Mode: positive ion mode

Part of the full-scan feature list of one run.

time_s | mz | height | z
721 | 349.291 | 1.2e1 | -
722 | 113.962 | 4.3e1 | -
722 | 410.338 | 2.8e1 | -
722 | 137.968 | 1.1e1 | -
723 | 241.881 | 2.3e1 | -
723 | 327.243 | 2.3e1 | -
723 | 467.349 | 1.7e1 | -
723 | 415.290 | 4.8e1 | -
723 | 484.376 | 3.5e1 | -
723 | 158.004 | 1.3e1 | -
724 | 141.958 | 4.9e1 | -
724 | 130.966 | 1.9e1 | -
724 | 145.953 | 1.7e1 | -
725 | 277.177 | 2.3e1 | -
725 | 143.067 | 1.1e1 | -
725 | 380.325 | 2.1e1 | -
726 | 528.406 | 2.6e1 | -
726 | 423.321 | 2.2e1 | -
727 | 371.270 | 5.5e1 | 1
727 | 322.300 | 9.1e0 | -
727 | 335.269 | 5.2e1 | -
728 | 313.231 | 6.6e1 | -
728 | 140.993 | 2.4e1 | -
728 | 128.953 | 2.6e1 | -
728 | 454.354 | 2.5e1 | -
729 | 336.278 | 2.1e1 | -
729 | 115.959 | 2.8e1 | -
730 | 101.505 | 1.0e1 | -
730 | 184.981 | 4.2e1 | -
730 | 327.249 | 3.3e1 | -
730 | 441.360 | 1.4e1 | -
730 | 493.295 | 1.0e1 | -
731 | 522.344 | 3.9e1 | -
731 | 143.956 | 3.9e1 | -
731 | 113.013 | 2.3e1 | -
731 | 111.981 | 1.9e1 | -
731 | 165.984 | 1.5e1 | -
731 | 468.370 | 1.4e1 | -
731 | 485.380 | 1.0e1 | -
731 | 415.296 | 4.5e1 | -
731 | 186.963 | 4.4e1 | -
731 | 243.879 | 1.3e1 | -
732 | 143.064 | 1.0e1 | -
732 | 141.957 | 4.5e1 | -
732 | 498.379 | 2.4e1 | -
732 | 291.244 | 2.2e1 | -
733 | 100.011 | 1.6e1 | -
733 | 223.985 | 1.5e1 | -
733 | 169.973 | 1.2e1 | -
733 | 372.293 | 9.1e0 | -
734 | 144.981 | 1.5e1 | -
735 | 113.964 | 4.2e1 | -
735 | 503.331 | 8.1e0 | -
735 | 158.958 | 5.7e1 | -
735 | 393.311 | 1.0e1 | -
736 | 138.968 | 1.3e1 | -
736 | 102.506 | 9.1e0 | -
736 | 143.960 | 3.7e1 | -
736 | 111.518 | 3.2e1 | -
736 | 130.964 | 2.0e1 | -
736 | 459.320 | 1.9e1 | -
736 | 305.271 | 1.0e1 | -
737 | 141.954 | 4.7e1 | -
737 | 497.335 | 1.9e1 | -
739 | 128.948 | 3.0e1 | -
739 | 157.082 | 2.2e1 | -
739 | 459.314 | 2.0e1 | -
740 | 115.963 | 3.1e1 | -
740 | 140.952 | 1.6e1 | -
740 | 112.963 | 9.8e0 | -
741 | 182.964 | 2.9e1 | -
741 | 100.007 | 1.6e1 | -
741 | 142.986 | 1.7e1 | -
741 | 101.073 | 1.4e1 | -
742 | 110.014 | 3.0e1 | -
742 | 137.961 | 1.4e1 | -
742 | 313.890 | 9.1e0 | -
742 | 113.960 | 3.3e1 | -
743 | 223.986 | 1.9e1 | -
744 | 145.948 | 2.0e1 | -
744 | 111.977 | 1.3e1 | -
744 | 283.222 | 1.2e1 | -
744 | 522.339 | 3.4e1 | -
745 | 184.980 | 3.7e1 | -
745 | 143.068 | 1.2e1 | -
745 | 149.942 | 9.0e0 | -
745 | 128.951 | 2.5e1 | -
745 | 102.028 | 8.1e0 | -
746 | 522.347 | 5.2e1 | -
746 | 366.365 | 2.3e1 | -
747 | 139.985 | 5.2e1 | -
748 | 101.068 | 1.7e1 | -
748 | 258.885 | 1.0e1 | -
748 | 605.419 | 1.0e1 | -
748 | 143.952 | 3.8e1 | -
749 | 186.972 | 3.3e1 | -
749 | 101.504 | 1.1e1 | -
749 | 143.063 | 9.1e0 | -
750 | 157.080 | 1.9e1 | -
751 | 158.963 | 4.8e1 | -
751 | 182.963 | 3.6e1 | -
752 | 512.395 | 1.9e1 | -
752 | 223.988 | 2.0e1 | -
752 | 142.988 | 1.4e1 | -
753 | 111.975 | 1.3e1 | -
754 | 156.982 | 1.4e1 | -
754 | 100.009 | 1.9e1 | -
755 | 125.962 | 1.3e1 | -
755 | 130.963 | 1.2e1 | -
756 | 139.986 | 5.8e1 | -
756 | 111.517 | 3.9e1 | -
756 | 115.963 | 3.0e1 | -
756 | 366.370 | 2.7e1 | -
756 | 512.401 | 1.6e1 | -
756 | 117.962 | 1.3e1 | -
756 | 167.978 | 8.8e0 | -
757 | 112.514 | 2.8e1 | -
758 | 468.385 | 2.1e1 | -
758 | 430.311 | 9.1e0 | -
758 | 113.962 | 4.1e1 | -
758 | 111.973 | 8.1e0 | -
759 | 301.141 | 2.4e1 | -
759 | 101.067 | 2.1e1 | -
759 | 154.960 | 1.5e1 | -
759 | 182.957 | 2.6e1 | -
760 | 141.967 | 6.4e1 | -
760 | 111.517 | 5.0e1 | -
760 | 158.961 | 4.7e1 | -
761 | 473.333 | 4.3e1 | -
761 | 145.953 | 2.0e1 | -
762 | 184.982 | 4.7e1 | -
762 | 522.342 | 2.1e1 | -
762 | 366.363 | 2.0e1 | -
762 | 138.972 | 1.2e1 | -
763 | 158.958 | 4.8e1 | -
763 | 223.987 | 2.8e1 | -
763 | 243.883 | 2.3e1 | -
763 | 117.960 | 1.6e1 | -
763 | 149.023 | 2.0e1 | -
764 | 474.340 | 1.3e1 | -
765 | 157.080 | 2.3e1 | -
765 | 140.949 | 1.2e1 | -
765 | 429.315 | 5.6e1 | -
765 | 156.978 | 1.5e1 | -
766 | 154.961 | 2.1e1 | -
766 | 130.963 | 1.1e1 | -
767 | 141.955 | 4.3e1 | -
767 | 112.517 | 2.4e1 | -
767 | 145.949 | 2.2e1 | -
767 | 243.876 | 1.7e1 | -
767 | 100.007 | 1.5e1 | -
768 | 429.308 | 6.0e1 | 1
768 | 101.503 | 1.0e1 | -
768 | 143.957 | 4.7e1 | -
768 | 165.981 | 2.3e1 | -
768 | 157.076 | 1.6e1 | -
769 | 115.965 | 3.0e1 | -
769 | 143.069 | 1.2e1 | -
769 | 140.952 | 1.5e1 | -
770 | 128.946 | 1.8e1 | -
770 | 100.011 | 1.8e1 | -
770 | 101.507 | 1.3e1 | -
770 | 429.311 | 5.1e1 | -
771 | 113.963 | 2.7e1 | -
771 | 157.081 | 1.9e1 | -
771 | 128.950 | 2.4e1 | -
771 | 101.007 | 9.9e0 | -
772 | 182.963 | 4.7e1 | -
772 | 100.007 | 1.4e1 | -
772 | 101.065 | 1.1e1 | -
772 | 108.958 | 1.2e1 | -
773 | 115.961 | 2.9e1 | -
773 | 137.962 | 1.6e1 | -
773 | 430.299 | 1.3e1 | -
774 | 113.012 | 3.1e1 | -
774 | 184.981 | 5.1e1 | -
774 | 385.283 | 3.9e1 | -
775 | 223.984 | 2.4e1 | -
775 | 124.960 | 1.0e1 | -
775 | 223.988 | 2.4e1 | -
775 | 100.010 | 1.6e1 | -
775 | 101.963 | 1.0e1 | -
776 | 141.953 | 3.9e1 | -
776 | 112.513 | 2.9e1 | -
776 | 154.963 | 1.6e1 | -
776 | 137.959 | 9.1e0 | -
777 | 108.962 | 1.1e1 | -
778 | 195.987 | 1.1e1 | -
778 | 111.519 | 4.1e1 | -
778 | 429.301 | 3.5e1 | -
779 | 158.961 | 4.3e1 | -
779 | 340.356 | 1.7e1 | -
779 | 386.293 | 1.2e1 | -
779 | 366.359 | 1.1e1 | -
780 | 156.985 | 1.5e1 | -
780 | 363.310 | 1.2e1 | -
780 | 100.006 | 1.8e1 | -
780 | 313.906 | 1.1e1 | -
780 | 130.960 | 1.0e1 | -
781 | 115.964 | 3.3e1 | -
